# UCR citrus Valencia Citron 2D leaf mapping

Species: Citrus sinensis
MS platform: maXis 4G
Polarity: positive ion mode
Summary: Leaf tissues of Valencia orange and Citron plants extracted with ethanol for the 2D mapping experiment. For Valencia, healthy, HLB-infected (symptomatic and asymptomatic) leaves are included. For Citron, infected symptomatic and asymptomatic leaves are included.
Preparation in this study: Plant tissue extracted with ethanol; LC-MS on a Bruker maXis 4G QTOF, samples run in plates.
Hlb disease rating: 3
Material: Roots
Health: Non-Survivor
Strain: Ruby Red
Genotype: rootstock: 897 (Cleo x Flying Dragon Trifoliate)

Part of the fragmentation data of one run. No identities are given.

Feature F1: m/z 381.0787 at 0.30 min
116.0695 185 / 118.0875 78 / 130.0392 11 / 130.0854 28 / 147.0276 10 / 147.0572 11 / 147.0759 13 / 174.0849 11 / 180.0675 14 / 200.9742 13 / 203.0417 12 / 204.0773 12 / 204.1012 12 / 206.7687 10 / 207.8689 10 / 209.0518 11 / 223.0315 12 / 226.0170 12 / 247.0391 14 / 247.0760 12 / 258.0323 11 / 259.1436 18 / 262.0350 11 / 287.0216 10 / 287.0538 19 / 322.0322 12 / 366.0867 10 / 381.0790 999

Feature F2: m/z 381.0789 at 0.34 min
87.0055 576 / 114.0364 500 / 116.0707 999 / 121.0535 480 / 125.1124 519 / 141.0142 500 / 149.0305 807 / 152.1204 538 / 169.0477 480 / 175.8853 500 / 179.0349 500 / 189.1262 519 / 193.2062 942 / 224.0008 500 / 258.0866 634 / 258.1443 480 / 271.0398 538 / 287.0298 557 / 287.0540 519 / 303.0386 749 / 308.9916 615 / 318.9686 557 / 323.9859 596 / 329.0209 480 / 333.0300 519 / 343.9960 653 / 355.0500 500 / 379.1614 730

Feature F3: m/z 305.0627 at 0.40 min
76.0378 173 / 113.0425 230 / 116.0844 423 / 116.9666 202 / 121.0633 192 / 127.0473 211 / 133.1033 298 / 143.0320 269 / 175.0218 259 / 176.0908 250 / 179.0476 202 / 188.0384 279 / 191.0317 240 / 203.0668 173 / 204.0902 183 / 212.0005 173 / 219.0473 202 / 224.9656 211 / 226.0644 288 / 233.0316 250 / 238.9098 317 / 244.0723 211 / 259.0973 999 / 267.0096 230 / 267.1223 423 / 274.9341 211 / 287.1341 221 / 299.0351 259

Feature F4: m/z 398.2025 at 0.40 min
86.0785 69 / 86.0944 171 / 87.0967 42 / 119.0835 33 / 121.0641 38 / 130.0857 49 / 131.0512 39 / 131.9964 32 / 132.1009 999 / 133.0599 145 / 134.0422 46 / 136.0647 36 / 145.0504 33 / 194.0228 33 / 198.9976 52 / 204.0145 35 / 216.9678 30 / 256.0446 36 / 282.0912 45 / 284.1299 36 / 305.0431 42 / 323.0613 43 / 327.0930 32 / 352.1262 35 / 353.0001 42 / 357.9998 48 / 378.0271 38 / 388.8979 33

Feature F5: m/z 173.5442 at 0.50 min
85.0263 75 / 96.0094 86 / 101.0173 70 / 115.0018 34 / 119.0159 112 / 128.9952 47 / 143.0018 57 / 148.0375 80 / 149.0388 57 / 150.0130 122 / 153.0048 78 / 153.0297 132 / 155.1087 70 / 156.9616 60 / 157.0418 70 / 162.0361 171 / 163.9621 91 / 170.0434 75 / 171.0419 999

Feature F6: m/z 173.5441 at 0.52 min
97.0288 28 / 119.0162 34 / 124.9900 25 / 139.0068 37 / 140.9886 26 / 142.9641 22 / 144.9979 36 / 145.0500 23 / 149.9821 28 / 152.9541 24 / 153.0322 40 / 161.0122 42 / 162.0331 203 / 164.0294 28 / 166.9788 37 / 171.0407 999 / 172.0438 29

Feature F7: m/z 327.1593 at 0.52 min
88.9995 82 / 127.0356 189 / 131.0527 82 / 165.1062 79 / 183.9264 110 / 189.0569 79 / 203.0526 117 / 210.1235 117 / 220.0243 86 / 239.0752 76 / 241.0535 137 / 243.0768 151 / 244.9218 79 / 247.9186 110 / 249.1503 103 / 254.0988 144 / 255.0257 82 / 255.0616 79 / 257.0859 89 / 267.9467 82 / 271.0693 100 / 271.0989 185 / 273.1068 79 / 285.1140 158 / 295.0268 100 / 305.0547 100 / 309.0456 100 / 327.1622 999

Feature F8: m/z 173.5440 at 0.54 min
112.9788 27 / 115.0032 25 / 119.0174 52 / 123.0245 35 / 124.9881 56 / 126.9648 32 / 128.0228 24 / 130.0845 22 / 132.0001 27 / 133.0760 24 / 143.0018 68 / 148.0381 48 / 150.0160 234 / 159.0014 41 / 161.0111 73 / 162.0382 188 / 162.1314 76 / 167.9524 48 / 169.0365 30 / 170.9999 29 / 171.0408 999

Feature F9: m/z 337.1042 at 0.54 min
122.1606 117 / 125.0167 54 / 132.0776 41 / 160.0689 168 / 187.0421 103 / 197.0390 38 / 205.0204 46 / 210.0066 71 / 215.0237 68 / 229.0860 60 / 246.0677 62 / 255.0706 90 / 263.0674 128 / 269.0592 65 / 291.0323 57 / 291.0721 122 / 292.1631 133 / 293.0433 54 / 297.8886 65 / 300.0291 41 / 300.3500 41 / 313.9355 49 / 316.9880 60 / 322.1259 106 / 335.1039 60 / 335.1850 68 / 337.1066 999

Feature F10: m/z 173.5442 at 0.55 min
83.0448 27 / 108.1478 61 / 110.9746 27 / 113.0758 29 / 118.0280 67 / 118.9685 42 / 119.0197 36 / 121.0227 27 / 122.0217 37 / 124.9901 26 / 128.0201 57 / 132.0357 32 / 133.0163 26 / 137.0280 44 / 141.0313 31 / 142.9840 43 / 145.0489 51 / 146.9933 32 / 150.0145 79 / 153.0424 57 / 156.9212 21 / 158.9850 26 / 161.0283 61 / 162.0040 36 / 162.0373 286 / 164.0333 27 / 171.0408 999 / 172.0427 67

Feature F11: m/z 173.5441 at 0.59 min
97.0282 28 / 107.0074 32 / 115.0064 86 / 119.0194 40 / 120.0439 29 / 128.0246 26 / 137.0257 54 / 139.0368 38 / 140.0403 31 / 144.9552 25 / 147.0300 29 / 148.0376 70 / 149.9438 24 / 150.0118 29 / 155.9762 21 / 156.9621 27 / 157.0424 50 / 158.9946 21 / 159.9964 25 / 161.0062 22 / 162.0363 379 / 162.0797 29 / 163.0283 29 / 170.9413 27 / 170.9634 21 / 171.0399 999

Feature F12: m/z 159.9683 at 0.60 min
113.9485 177 / 128.9492 248 / 130.0621 221 / 133.9959 159 / 138.1635 168 / 143.0699 159 / 143.9742 203 / 159.9690 999

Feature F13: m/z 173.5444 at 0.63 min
81.0348 66 / 115.0049 69 / 119.0154 77 / 128.9527 75 / 128.9870 46 / 132.0029 132 / 139.0356 92 / 140.9884 60 / 146.1193 103 / 146.9629 83 / 148.0387 55 / 149.9434 63 / 150.0145 192 / 151.9853 95 / 156.9651 98 / 159.0033 95 / 162.0337 72 / 163.0387 69 / 168.9813 46 / 171.0404 999

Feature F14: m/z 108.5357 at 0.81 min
87.0020 104 / 89.5055 160 / 96.0094 268 / 98.5128 999 / 105.5331 104

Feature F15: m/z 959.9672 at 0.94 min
289.1217 81 / 376.1404 54 / 428.0558 85 / 473.1330 85 / 486.8329 126 / 529.0241 54 / 596.9014 50 / 623.0012 72 / 649.9886 90 / 677.9785 162 / 678.9042 99 / 679.1999 140 / 679.4210 103 / 702.6286 112 / 711.9802 77 / 713.9594 81 / 747.0620 63 / 789.9952 54 / 792.1468 90 / 807.9820 117 / 843.2469 85 / 847.3792 95 / 922.0154 724 / 923.0051 54 / 950.0584 77 / 956.9301 144 / 957.9854 144 / 959.9724 999

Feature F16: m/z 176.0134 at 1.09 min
110.9809 207 / 116.9746 333 / 131.0881 218 / 140.9241 218 / 150.0146 230 / 156.9675 287 / 158.0001 999 / 159.0122 172 / 160.9874 322 / 176.0136 390

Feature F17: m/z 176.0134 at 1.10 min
98.9738 205 / 145.0659 180 / 155.0301 143 / 156.9309 161 / 156.9632 143 / 158.0037 366 / 162.0560 167 / 170.9841 174 / 176.0110 999

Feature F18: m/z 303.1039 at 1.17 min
121.0434 82 / 147.0413 58 / 148.1065 85 / 152.0426 75 / 159.1175 89 / 191.0158 68 / 209.9516 65 / 214.0725 85 / 226.9713 78 / 227.0663 72 / 242.0885 109 / 243.0469 102 / 243.1014 78 / 249.9759 116 / 251.0666 68 / 259.0986 276 / 260.1020 78 / 264.9048 75 / 266.9784 58 / 268.9398 65 / 281.9198 65 / 282.9375 99 / 284.0763 65 / 287.1011 61 / 288.0515 78 / 290.0719 95 / 301.1032 78 / 303.1058 999

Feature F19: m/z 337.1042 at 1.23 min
81.0319 109 / 84.0414 76 / 85.0273 87 / 91.0557 120 / 107.0563 105 / 111.0804 91 / 121.9998 73 / 131.9709 73 / 133.0603 87 / 144.0803 98 / 147.0426 770 / 148.0767 109 / 155.0687 352 / 160.0828 149 / 219.0182 80 / 229.0812 156 / 232.9722 80 / 239.9937 160 / 246.0686 76 / 286.0775 87 / 291.1180 87 / 292.9644 94 / 293.9669 113 / 294.1375 105 / 302.0735 164 / 312.9267 87 / 321.0549 76 / 337.1081 999

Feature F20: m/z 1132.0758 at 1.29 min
205.0990 36 / 211.0739 999 / 212.0760 105 / 213.0722 244 / 214.0715 45

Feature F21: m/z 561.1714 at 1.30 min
144.0802 41 / 146.0599 117 / 147.0423 68 / 159.0905 29 / 188.0699 894 / 189.0750 105 / 205.0970 999 / 206.0989 107

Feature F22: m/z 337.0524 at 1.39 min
105.9643 18 / 119.0496 85 / 139.1195 27 / 147.0424 450 / 148.0512 65 / 160.0759 28 / 165.0568 23 / 173.0532 33 / 177.1255 17 / 187.0447 18 / 188.0329 29 / 191.0356 28 / 197.0751 18 / 201.0048 21 / 232.0215 19 / 238.9199 25 / 239.2658 30 / 254.9367 19 / 257.0650 23 / 268.9880 20 / 269.0662 18 / 275.0829 17 / 292.1107 24 / 301.1089 21 / 303.1248 23 / 312.1782 18 / 312.9272 21 / 337.0526 999

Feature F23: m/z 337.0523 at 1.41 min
118.9636 54 / 128.0660 49 / 135.0810 50 / 147.0051 45 / 147.0427 279 / 148.0439 87 / 176.1125 45 / 177.0546 83 / 197.0158 43 / 205.0066 64 / 216.2021 66 / 244.0638 62 / 250.0245 60 / 252.1213 68 / 289.0309 50 / 291.0894 85 / 296.1360 62 / 296.9071 43 / 296.9357 62 / 298.0908 45 / 300.9176 58 / 315.9285 39 / 319.0382 43 / 319.0843 49 / 320.1103 47 / 329.0985 56 / 335.1241 54 / 337.0535 999

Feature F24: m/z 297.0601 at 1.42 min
86.0919 116 / 105.0321 999 / 105.0585 146 / 106.0367 129 / 107.0428 108 / 129.1016 108 / 131.0474 116 / 150.0695 108 / 154.9290 99 / 158.9717 116 / 163.0405 125 / 169.0523 99 / 170.0327 125 / 175.0484 151 / 177.0624 146 / 209.1489 121 / 231.1045 224 / 233.0815 103 / 235.0435 95 / 253.0696 151 / 264.0649 116 / 266.9729 103 / 288.0411 134 / 289.0634 121 / 295.1014 151 / 295.1267 190 / 295.1652 108 / 297.0641 306

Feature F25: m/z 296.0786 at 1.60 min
105.0327 202 / 119.0475 24 / 140.9872 30 / 142.9998 36 / 156.0246 27 / 161.0104 27 / 163.0381 999 / 164.0431 102 / 185.0127 29 / 189.0089 33 / 191.0240 26 / 201.0085 32 / 203.0206 82 / 207.0164 30 / 219.0181 54 / 237.0256 57 / 255.0134 45 / 255.0488 60 / 264.0578 110 / 273.0284 72 / 273.0634 809 / 274.0673 50 / 275.0334 26 / 279.0260 30 / 282.0717 33 / 285.0716 65 / 291.0356 49 / 296.0766 25

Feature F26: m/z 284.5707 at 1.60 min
97.0283 81 / 98.9731 99 / 107.0527 91 / 113.0577 76 / 124.9902 61 / 152.8508 76 / 153.0512 99 / 162.9792 78 / 163.0388 999 / 164.0410 182 / 169.0233 81 / 173.0265 68 / 177.0117 78 / 199.0079 66 / 200.0349 68 / 203.0194 71 / 211.0720 66 / 219.0144 162 / 224.9958 78 / 234.0506 73 / 237.0230 273 / 250.0305 66 / 255.0115 76 / 264.0526 159 / 265.0634 149 / 273.0634 602 / 274.0607 225 / 276.0393 81

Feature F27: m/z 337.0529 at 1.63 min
155.0756 89 / 158.1332 70 / 163.0748 52 / 172.9406 60 / 175.1132 118 / 179.0112 72 / 191.0710 43 / 192.0741 58 / 193.9684 52 / 205.0118 52 / 213.1024 50 / 239.0374 64 / 245.0176 58 / 249.0692 54 / 251.0459 87 / 260.0710 48 / 261.0450 62 / 264.0564 68 / 290.8940 50 / 296.9106 45 / 300.0751 62 / 308.8687 45 / 315.8785 74 / 319.0461 45 / 325.0901 52 / 325.2159 66 / 335.1252 66 / 337.0563 999

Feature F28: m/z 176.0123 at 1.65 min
92.8994 99 / 95.0477 248 / 97.9903 149 / 117.0300 220 / 119.0556 234 / 125.0056 177 / 132.0799 149 / 135.9354 191 / 144.0459 269 / 144.9493 283 / 145.0281 999 / 146.0314 170 / 147.0492 205 / 149.0576 361 / 153.9804 227 / 154.0392 283 / 157.9976 298 / 159.1184 319 / 176.0119 213

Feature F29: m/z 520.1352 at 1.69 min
85.0277 71 / 129.0543 30 / 178.0261 22 / 193.0494 999 / 194.0529 112 / 215.0312 73 / 219.0191 27 / 237.0270 21 / 270.0598 20 / 279.0598 28 / 285.0286 28 / 309.0246 26 / 331.0987 56 / 355.1012 288 / 356.1037 57 / 375.0823 25 / 411.0609 26 / 501.1610 53 / 520.1350 704

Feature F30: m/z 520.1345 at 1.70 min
85.0264 61 / 110.9738 33 / 129.0523 32 / 178.0231 40 / 193.0497 999 / 194.0523 106 / 207.0625 23 / 209.0440 39 / 215.0332 132 / 233.0384 30 / 279.0563 22 / 285.0248 29 / 288.0667 27 / 293.0506 25 / 321.0284 21 / 331.1001 106 / 339.0347 21 / 355.1025 279 / 356.1059 47 / 357.1077 27 / 411.0618 34 / 501.1705 44 / 502.1523 24 / 515.8193 26 / 520.1362 578

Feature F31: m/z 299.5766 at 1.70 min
85.1006 69 / 129.0569 104 / 145.0294 62 / 158.9910 75 / 162.0236 71 / 185.0280 64 / 193.0508 357 / 195.9170 80 / 197.1204 73 / 203.1183 64 / 215.0429 64 / 231.1007 127 / 234.9885 93 / 240.9840 64 / 248.0398 64 / 249.0610 95 / 259.0888 138 / 266.9497 107 / 270.0031 102 / 279.0646 999 / 280.0939 62 / 280.3090 62 / 284.8360 64 / 286.0349 62 / 288.0666 253 / 289.0345 73 / 289.0818 64 / 291.1137 73

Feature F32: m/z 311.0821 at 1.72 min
85.0257 82 / 86.9913 58 / 91.0547 72 / 97.0267 56 / 98.9716 80 / 105.0341 128 / 124.9889 80 / 129.0505 72 / 157.0887 55 / 175.0421 70 / 177.0587 102 / 179.0217 99 / 193.0523 119 / 215.0397 119 / 227.0359 63 / 235.2625 56 / 237.0255 84 / 267.0135 60 / 270.0630 107 / 279.0164 85 / 279.0634 999 / 281.0631 63 / 285.0249 85 / 288.0203 92 / 288.0668 421 / 296.0647 75 / 297.0739 80 / 306.9403 87

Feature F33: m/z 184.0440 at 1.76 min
97.9674 327 / 113.9624 76 / 115.9794 272 / 125.0332 113 / 129.9802 44 / 131.9699 182 / 133.9768 218 / 141.9603 429 / 142.0240 40 / 142.9857 124 / 152.9483 80 / 156.9755 102 / 159.9681 999 / 177.9736 149 / 178.9765 87 / 179.9502 91 / 180.0133 73

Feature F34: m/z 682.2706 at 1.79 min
119.0089 45 / 121.0658 85 / 145.0259 45 / 152.1073 123 / 153.1087 40 / 175.0373 383 / 207.0668 999 / 208.0671 195 / 218.0741 45 / 219.1718 40 / 334.0732 48 / 351.1106 134 / 361.0089 48 / 369.1144 73 / 402.3930 44 / 408.0626 41 / 487.0741 57 / 502.1979 41 / 520.2119 213 / 556.5978 44 / 598.1013 62 / 634.4870 45 / 635.1177 43 / 635.2464 44 / 640.1754 43 / 679.2507 43 / 680.6263 48 / 682.2684 536

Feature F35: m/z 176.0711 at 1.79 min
105.0721 110 / 107.0711 98 / 145.0285 148 / 148.0116 87 / 152.0351 151 / 156.9739 79 / 158.0026 117 / 158.9653 83 / 162.9686 87 / 167.0168 106 / 173.0042 87 / 176.0736 999

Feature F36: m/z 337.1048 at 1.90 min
85.0264 131 / 116.9841 90 / 119.0480 98 / 148.0407 98 / 151.0801 106 / 163.1515 115 / 175.0491 106 / 189.9473 86 / 197.0613 139 / 200.0513 111 / 208.0670 94 / 214.0782 119 / 227.1031 106 / 239.1640 102 / 244.0159 98 / 245.0810 94 / 247.1855 168 / 258.9004 94 / 265.0722 98 / 279.7428 115 / 293.1396 90 / 295.9069 86 / 296.9232 119 / 312.9363 205 / 320.0823 90 / 321.0146 98 / 334.0400 127 / 337.1075 999

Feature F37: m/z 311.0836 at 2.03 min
98.9732 24 / 110.9746 33 / 112.9900 28 / 131.0025 24 / 143.0018 21 / 161.0180 29 / 170.9957 30 / 171.0341 22 / 178.0276 48 / 193.0486 999 / 194.0524 96 / 201.0078 39 / 203.0246 29 / 215.0467 27 / 219.0204 31 / 237.0258 97 / 267.0188 28 / 270.0573 49 / 273.0299 27 / 279.0598 50 / 280.0765 22 / 287.0479 21 / 288.0678 516 / 289.0689 31 / 291.0384 67 / 297.0761 24 / 300.0736 73 / 305.0561 31

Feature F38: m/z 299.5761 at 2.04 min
126.9846 90 / 131.0170 62 / 153.1268 69 / 159.9741 64 / 163.0753 60 / 178.0230 62 / 180.0022 62 / 185.0128 101 / 190.0452 74 / 193.0473 999 / 194.0526 140 / 201.0181 74 / 203.0272 69 / 205.0161 69 / 219.0141 154 / 231.0979 83 / 237.0227 92 / 242.0463 71 / 254.9643 67 / 259.0573 62 / 260.9618 69 / 280.1067 124 / 283.2657 92 / 287.9836 69 / 288.0683 322 / 288.0923 143 / 289.0673 163 / 297.0665 62

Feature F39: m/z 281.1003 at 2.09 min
84.9960 121 / 85.0277 659 / 91.0536 999 / 99.0418 163 / 100.0846 106 / 112.9885 98 / 116.9822 140 / 121.0652 159 / 127.0172 110 / 127.0358 458 / 138.0561 110 / 145.0459 155 / 163.0585 98 / 173.9599 117 / 177.0184 140 / 178.9939 114 / 191.1487 110 / 197.0641 102 / 203.0286 117 / 219.0126 220 / 219.1665 110 / 235.0410 102 / 239.0934 102 / 245.0746 114 / 250.0603 121 / 270.9255 148 / 271.1006 295 / 277.0461 185

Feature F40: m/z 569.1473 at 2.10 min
159.1245 57 / 160.0485 61 / 163.0598 96 / 209.0874 104 / 211.1652 77 / 219.0014 57 / 219.0743 85 / 224.1113 63 / 227.0497 169 / 229.0966 106 / 247.0948 64 / 258.1214 70 / 271.0421 87 / 289.0511 238 / 294.0924 63 / 308.0941 143 / 321.0961 218 / 322.1098 61 / 338.1104 77 / 339.0905 63 / 409.0820 77 / 409.1544 82 / 453.2271 59 / 479.4765 61 / 525.1650 78 / 562.6771 77 / 567.2308 64 / 569.1478 999

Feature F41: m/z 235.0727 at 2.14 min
85.0274 475 / 117.0677 133 / 119.0808 102 / 127.0350 195 / 143.0844 102 / 151.0410 93 / 152.9805 169 / 168.9576 124 / 171.0516 519 / 175.0403 249 / 176.9944 93 / 186.1054 386 / 197.0482 142 / 198.0520 146 / 201.0091 173 / 201.0964 111 / 203.0450 164 / 203.0694 497 / 206.1189 120 / 210.9408 107 / 216.9965 107 / 217.0470 124 / 220.0215 213 / 223.0182 124 / 230.0911 435 / 231.0517 124 / 231.0710 111 / 235.0718 999

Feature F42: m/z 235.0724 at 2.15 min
85.0286 238 / 91.0501 46 / 97.0260 43 / 99.9898 43 / 109.0265 42 / 117.0250 72 / 127.0329 204 / 129.0578 65 / 135.0647 47 / 157.0999 49 / 162.0389 57 / 171.0506 176 / 173.0431 43 / 174.9780 40 / 175.0411 90 / 177.0070 56 / 179.0363 80 / 185.0976 105 / 186.1079 277 / 187.0374 168 / 188.9672 42 / 198.0668 40 / 203.0701 999 / 204.0705 128 / 221.0507 47 / 230.0953 258 / 233.0785 60 / 235.0723 663

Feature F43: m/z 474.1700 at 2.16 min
109.0282 51 / 120.0825 63 / 121.0675 58 / 126.0258 156 / 127.0308 300 / 145.0358 53 / 161.1155 59 / 172.0616 56 / 175.0398 95 / 176.0732 54 / 177.0555 143 / 185.0968 999 / 186.1071 224 / 187.0956 168 / 203.0707 486 / 207.0641 58 / 207.1388 64 / 218.0824 67 / 230.0944 104 / 245.0903 128 / 285.1071 59 / 312.0330 67 / 415.1004 56 / 430.1774 818 / 431.1840 400 / 453.0897 59 / 472.1652 66 / 474.1691 708

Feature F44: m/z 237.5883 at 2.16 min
91.0551 40 / 95.0832 42 / 100.0088 42 / 100.0213 42 / 107.0479 46 / 127.0333 280 / 129.0542 38 / 131.0510 54 / 146.9821 56 / 149.0936 40 / 162.0542 46 / 163.0381 50 / 172.0536 69 / 175.0397 215 / 177.0490 44 / 183.0809 42 / 186.1038 300 / 187.0384 54 / 203.0687 999 / 204.0676 92 / 211.0697 42 / 212.0661 63 / 213.9245 56 / 214.0836 52 / 215.0227 54 / 227.0780 44 / 230.0937 409 / 232.0977 52

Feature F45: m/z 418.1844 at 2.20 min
85.0262 107 / 121.0641 207 / 122.0686 118 / 128.0703 84 / 132.0438 118 / 133.9619 105 / 134.0594 999 / 135.0639 100 / 145.0443 107 / 152.1092 202 / 175.0798 84 / 188.0711 241 / 210.0918 189 / 242.1210 454 / 257.0775 94 / 260.0983 378 / 260.1298 328 / 261.0909 102 / 267.0450 94 / 270.0782 173 / 287.0646 107 / 300.0957 110 / 321.0816 129 / 324.0915 142 / 334.1342 94 / 368.9799 97 / 402.1112 129 / 418.1794 280

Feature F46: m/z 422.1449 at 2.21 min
134.0593 999 / 135.0620 120 / 145.0410 55 / 153.0140 69 / 161.0701 52 / 167.0694 104 / 168.0704 49 / 176.0684 134 / 180.0925 54 / 188.0688 97 / 190.0814 55 / 199.0680 52 / 210.0933 89 / 212.0737 66 / 242.1168 513 / 243.1075 80 / 258.0816 52 / 260.0890 447 / 260.1263 241 / 270.0812 77 / 287.0829 64 / 300.0873 86 / 303.0694 51 / 324.0926 86 / 349.0833 63 / 366.0917 72 / 404.1421 51 / 420.1274 78

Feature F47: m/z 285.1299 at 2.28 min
109.0254 19 / 115.9954 19 / 139.1110 25 / 150.1203 22 / 159.1122 19 / 170.1593 19 / 187.0685 18 / 189.0304 18 / 193.9405 26 / 202.0436 39 / 204.0275 21 / 215.0578 31 / 226.0527 40 / 236.9933 19 / 243.0543 65 / 244.0539 24 / 248.0579 22 / 253.0309 24 / 258.0762 44 / 261.9993 21 / 262.0637 20 / 262.0854 22 / 263.7345 25 / 267.9523 22 / 272.1117 20 / 278.0026 18 / 283.1761 24 / 285.1304 999

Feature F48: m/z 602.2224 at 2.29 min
147.0446 144 / 173.0112 60 / 175.0405 116 / 195.9127 62 / 201.0882 99 / 207.0681 589 / 208.0647 103 / 219.1770 71 / 234.1088 80 / 249.1058 107 / 259.0511 69 / 263.0430 62 / 264.9018 62 / 265.1852 64 / 276.1201 62 / 285.1318 97 / 297.1465 62 / 337.0622 94 / 337.1051 166 / 349.1464 105 / 350.1489 88 / 381.1389 65 / 396.1232 110 / 396.1661 999 / 397.1785 232 / 494.9417 69 / 584.1656 62 / 602.2230 668

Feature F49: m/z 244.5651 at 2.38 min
110.9715 109 / 129.0685 105 / 131.0522 109 / 132.0608 88 / 147.0412 102 / 147.0702 84 / 152.0632 102 / 156.0903 88 / 175.0335 151 / 177.0558 116 / 177.9832 88 / 187.0380 95 / 189.0537 200 / 201.0974 88 / 203.0456 140 / 203.0702 382 / 209.0555 105 / 210.0682 95 / 211.0389 123 / 219.0194 116 / 220.2732 105 / 224.0537 168 / 227.0770 88 / 227.9753 88 / 229.0860 999 / 232.0538 112 / 233.0615 652 / 242.0632 133

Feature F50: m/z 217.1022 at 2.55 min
77.0410 37 / 79.0304 20 / 92.0573 31 / 93.0620 27 / 98.9732 28 / 106.0651 30 / 116.0461 26 / 121.0289 38 / 121.0634 999 / 122.0679 107 / 133.8802 20 / 134.0601 902 / 135.0657 79 / 152.0627 22 / 155.1068 38 / 165.1285 38 / 186.9352 22 / 209.0926 22 / 217.0999 124

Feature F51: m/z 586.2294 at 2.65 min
119.0496 29 / 147.0460 63 / 174.0909 24 / 175.0368 213 / 179.0682 28 / 186.0944 32 / 200.1091 34 / 201.1116 33 / 207.0648 278 / 208.0665 50 / 216.1015 23 / 218.1168 274 / 222.0811 22 / 249.1167 44 / 283.1208 28 / 321.9055 23 / 336.1406 31 / 359.1043 26 / 366.0542 29 / 380.1706 901 / 381.1743 166 / 382.1741 22 / 499.3393 23 / 536.4492 27 / 541.2039 24 / 562.3574 24 / 583.2486 30 / 586.2281 999
